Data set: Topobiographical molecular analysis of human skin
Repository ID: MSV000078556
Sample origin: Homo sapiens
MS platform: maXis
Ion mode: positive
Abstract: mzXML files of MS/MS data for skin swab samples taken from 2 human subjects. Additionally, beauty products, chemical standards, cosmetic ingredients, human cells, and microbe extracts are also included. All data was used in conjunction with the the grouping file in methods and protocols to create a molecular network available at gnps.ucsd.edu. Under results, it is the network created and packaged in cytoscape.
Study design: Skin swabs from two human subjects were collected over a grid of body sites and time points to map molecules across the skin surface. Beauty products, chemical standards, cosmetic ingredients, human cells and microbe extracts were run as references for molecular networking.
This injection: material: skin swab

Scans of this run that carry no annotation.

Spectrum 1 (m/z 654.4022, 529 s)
227.1987 <4%>, 529.4061 <9%>, 569.3362 <2%>, 573.2059 <2%>, 573.4329 <100%>,
574.4367 <34%>, 575.4382 <15%>, 576.4400 <3%>

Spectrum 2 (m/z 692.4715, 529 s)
227.2019 <30%>, 255.2317 <37%>, 595.4813 <12%>, 596.5081 <18%>, 597.5162 <10%>,
612.5040 <100%>, 613.5077 <39%>, 614.5073 <12%>, 617.4599 <24%>, 686.4481 <10%>

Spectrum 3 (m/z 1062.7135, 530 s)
111.0424 <13%>, 133.0871 <15%>, 227.1988 <35%>, 228.2021 <28%>, 229.2110 <13%>,
283.2683 <18%>, 1057.7384 <19%>, 1058.7505 <24%>, 1059.7404 <16%>, 1062.6995 <100%>

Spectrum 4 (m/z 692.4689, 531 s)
133.0902 <10%>, 227.1998 <19%>, 255.2328 <9%>, 595.4792 <13%>, 596.4962 <13%>,
597.5103 <7%>, 612.5037 <100%>, 613.5051 <41%>, 614.5135 <18%>, 617.4565 <23%>

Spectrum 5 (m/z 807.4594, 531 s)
227.2016 <6%>, 239.0882 <4%>, 600.4571 <4%>, 684.5593 <10%>, 685.5798 <7%>,
687.5029 <25%>, 688.5046 <18%>, 706.5080 <11%>, 707.5108 <7%>, 807.4506 <100%>

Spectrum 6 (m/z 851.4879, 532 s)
728.5903 <8%>, 729.5860 <4%>, 731.5278 <12%>, 732.5270 <15%>, 749.5396 <4%>,
750.5445 <10%>, 751.5491 <6%>, 763.4284 <12%>, 764.4247 <6%>, 851.4783 <100%>

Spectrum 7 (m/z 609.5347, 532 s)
95.0853 <5%>, 188.1043 <4%>, 226.2162 <100%>, 227.2214 <17%>, 228.2176 <6%>,
283.2699 <5%>, 289.2540 <5%>, 309.2773 <11%>, 559.8643 <5%>, 595.4692 <9%>

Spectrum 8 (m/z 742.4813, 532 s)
227.2003 <10%>, 255.2341 <14%>, 283.2641 <12%>, 311.2934 <6%>, 617.4600 <100%>,
618.4615 <39%>, 619.4652 <9%>, 661.4879 <65%>, 662.4940 <15%>, 663.5043 <6%>

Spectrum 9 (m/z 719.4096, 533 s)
177.1096 <4%>, 227.1991 <4%>, 311.2945 <4%>, 599.4516 <17%>, 600.4536 <9%>,
639.5060 <3%>, 640.5366 <4%>, 716.9761 <3%>, 717.4804 <3%>, 719.3998 <100%>

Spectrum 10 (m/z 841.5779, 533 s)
227.2052 <12%>, 232.1792 <8%>, 265.2529 <8%>, 283.2657 <11%>, 683.4127 <8%>,
740.1402 <8%>, 744.5847 <100%>, 745.5876 <41%>, 746.5848 <15%>, 749.5384 <76%>

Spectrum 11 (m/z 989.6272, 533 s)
255.2298 <14%>, 275.0749 <9%>, 283.2592 <12%>, 309.2805 <27%>, 389.1795 <12%>,
865.6284 <12%>, 897.5955 <12%>, 984.1709 <11%>, 985.5623 <14%>, 989.6191 <100%>

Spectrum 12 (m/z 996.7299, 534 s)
227.2020 <37%>, 228.2066 <12%>, 255.2271 <11%>, 283.2632 <17%>, 309.2774 <15%>,
897.5924 <9%>, 993.1733 <21%>, 993.6653 <18%>, 995.1461 <14%>, 996.7161 <100%>

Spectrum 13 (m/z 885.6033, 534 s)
133.0888 <10%>, 227.2028 <16%>, 283.2647 <12%>, 771.5604 <11%>, 788.6058 <100%>,
789.6135 <24%>, 790.6169 <14%>, 793.5654 <47%>, 794.5714 <15%>, 884.0594 <12%>

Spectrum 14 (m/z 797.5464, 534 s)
283.1827 <8%>, 311.2889 <13%>, 312.2925 <15%>, 520.7244 <10%>, 700.5598 <100%>,
701.5599 <38%>, 702.5561 <12%>, 705.5106 <89%>, 705.6243 <12%>, 706.5092 <9%>

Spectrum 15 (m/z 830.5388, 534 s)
227.2052 <8%>, 328.2993 <8%>, 705.5123 <100%>, 706.5148 <59%>, 707.5173 <8%>,
749.5373 <25%>, 751.5449 <9%>, 763.4288 <10%>, 764.4316 <9%>, 828.5715 <9%>

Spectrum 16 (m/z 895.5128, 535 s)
283.2622 <8%>, 309.2775 <6%>, 775.5589 <23%>, 776.5485 <11%>, 794.5695 <10%>,
795.5623 <12%>, 807.4521 <10%>, 808.4589 <7%>, 892.6111 <6%>, 895.5035 <100%>

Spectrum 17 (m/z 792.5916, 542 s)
171.1382 <4%>, 199.1686 <8%>, 227.2005 <100%>, 228.2053 <17%>, 255.2305 <12%>,
381.2657 <4%>, 526.1047 <4%>, 780.6393 <4%>, 789.6640 <5%>, 792.5854 <66%>

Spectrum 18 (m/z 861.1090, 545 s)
133.0853 <39%>, 177.1154 <13%>, 199.0968 <14%>, 199.1699 <13%>, 227.2015 <100%>,
255.2313 <76%>, 256.2346 <17%>, 283.2630 <92%>, 284.2658 <26%>, 309.2790 <17%>

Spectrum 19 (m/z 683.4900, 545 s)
183.1740 <7%>, 227.2004 <96%>, 228.2019 <18%>, 229.2014 <8%>, 255.2316 <100%>,
256.2370 <27%>, 283.2661 <19%>, 309.2773 <9%>, 680.9418 <7%>, 683.4838 <61%>

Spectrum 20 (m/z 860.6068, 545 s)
133.0871 <17%>, 177.1120 <12%>, 199.0952 <12%>, 227.2005 <100%>, 228.2024 <11%>,
255.2313 <74%>, 256.2358 <29%>, 283.2626 <67%>, 284.2688 <11%>, 309.2809 <11%>

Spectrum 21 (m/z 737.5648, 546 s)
118.1413 <65%>, 133.0863 <63%>, 156.1519 <50%>, 167.1434 <100%>, 227.2022 <67%>,
228.2032 <65%>, 283.2626 <100%>, 309.2764 <91%>, 482.2720 <57%>, 538.4336 <52%>

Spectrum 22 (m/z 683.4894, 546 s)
109.1005 <14%>, 123.9439 <14%>, 227.1999 <100%>, 228.2086 <20%>, 255.2320 <85%>,
256.2378 <19%>, 283.2646 <28%>, 311.2922 <19%>, 365.1299 <14%>, 680.5687 <27%>

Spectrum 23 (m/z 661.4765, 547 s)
133.0861 <8%>, 225.1828 <5%>, 227.2000 <100%>, 228.2028 <18%>, 255.2317 <83%>,
256.2365 <24%>, 309.2726 <7%>, 529.3286 <5%>, 652.9521 <7%>, 659.1371 <7%>

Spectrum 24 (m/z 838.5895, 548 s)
133.0858 <11%>, 227.2014 <54%>, 228.2035 <10%>, 243.1192 <8%>, 255.2307 <42%>,
283.2619 <48%>, 284.2662 <16%>, 311.2952 <8%>, 836.6104 <10%>, 838.5815 <100%>

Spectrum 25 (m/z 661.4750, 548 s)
166.0964 <9%>, 199.1681 <17%>, 227.2007 <85%>, 255.2327 <100%>, 256.2383 <16%>,
283.2602 <24%>, 284.2638 <15%>, 657.7991 <13%>, 657.9521 <9%>, 661.4655 <95%>

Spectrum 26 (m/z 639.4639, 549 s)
133.0851 <3%>, 197.1122 <3%>, 227.2006 <43%>, 228.2072 <12%>, 229.2060 <4%>,
255.2321 <65%>, 256.2339 <14%>, 347.1647 <3%>, 600.4031 <3%>, 639.4554 <100%>

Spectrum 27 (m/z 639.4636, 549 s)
109.1025 <2%>, 113.0691 <2%>, 183.1786 <4%>, 227.2008 <56%>, 228.2035 <14%>,
229.2076 <2%>, 255.2314 <40%>, 256.2357 <13%>, 630.9443 <3%>, 639.4575 <100%>

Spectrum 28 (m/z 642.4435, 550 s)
227.2003 <84%>, 228.2035 <16%>, 255.2323 <100%>, 256.2349 <27%>, 391.1793 <8%>,
639.4556 <79%>, 639.5657 <8%>, 639.9558 <85%>, 640.4592 <49%>, 642.4347 <76%>

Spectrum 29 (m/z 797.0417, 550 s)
171.1371 <23%>, 227.2003 <100%>, 255.2312 <61%>, 283.2624 <90%>, 284.2655 <29%>,
786.5516 <20%>, 793.5656 <19%>, 794.5541 <85%>, 795.0563 <51%>, 797.0316 <77%>

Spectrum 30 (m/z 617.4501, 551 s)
129.0578 <4%>, 141.1134 <13%>, 227.2014 <64%>, 228.2049 <16%>, 255.2331 <100%>,
256.2342 <15%>, 419.7784 <4%>, 609.4354 <5%>, 615.5114 <5%>, 617.4454 <96%>
